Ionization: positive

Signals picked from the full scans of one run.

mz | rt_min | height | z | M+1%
140.990 | 7.48 | 4.1e0 | - | -
147.116 | 7.49 | 3.3e1 | - | -
112.956 | 7.49 | 1.4e1 | - | -
138.968 | 7.50 | 4.1e0 | - | -
105.068 | 7.51 | 6.1e0 | - | -
129.956 | 7.52 | 4.1e0 | - | -
158.002 | 7.53 | 2.0e1 | - | -
117.931 | 7.53 | 7.1e0 | - | -
102.130 | 7.53 | 4.1e0 | - | -
113.018 | 7.54 | 1.2e1 | - | -
117.961 | 7.54 | 9.1e0 | - | -
995.423 | 7.54 | 3.0e0 | - | -
171.104 | 7.55 | 1.4e1 | - | -
114.073 | 7.55 | 5.1e0 | - | -
387.175 | 7.56 | 3.9e1 | - | -
481.330 | 7.56 | 1.5e1 | - | -
123.118 | 7.56 | 7.1e0 | - | -
389.167 | 7.57 | 2.7e1 | - | -
147.120 | 7.57 | 1.9e1 | - | -
251.072 | 7.57 | 6.1e0 | - | -
154.992 | 7.58 | 1.4e1 | - | -
133.099 | 7.58 | 8.1e0 | - | -
130.011 | 7.61 | 1.7e1 | - | -
111.983 | 7.62 | 2.0e1 | - | -
169.977 | 7.63 | 1.7e1 | - | -
139.989 | 7.63 | 1.6e1 | - | -
303.871 | 7.63 | 1.1e1 | - | -
143.962 | 7.64 | 1.4e1 | - | -
387.171 | 7.64 | 2.7e1 | - | -
159.975 | 7.64 | 1.0e1 | - | -
145.928 | 7.64 | 1.0e1 | - | -
107.087 | 7.65 | 1.2e1 | - | -
123.080 | 7.65 | 1.1e1 | - | -
180.153 | 7.66 | 4.3e1 | - | -
119.088 | 7.66 | 2.6e1 | - | -
601.324 | 7.66 | 2.1e1 | - | -
750.310 | 7.66 | 2.0e1 | - | -
602.319 | 7.66 | 1.7e1 | - | -
133.105 | 7.67 | 2.7e1 | - | -
268.082 | 7.67 | 2.6e1 | - | -
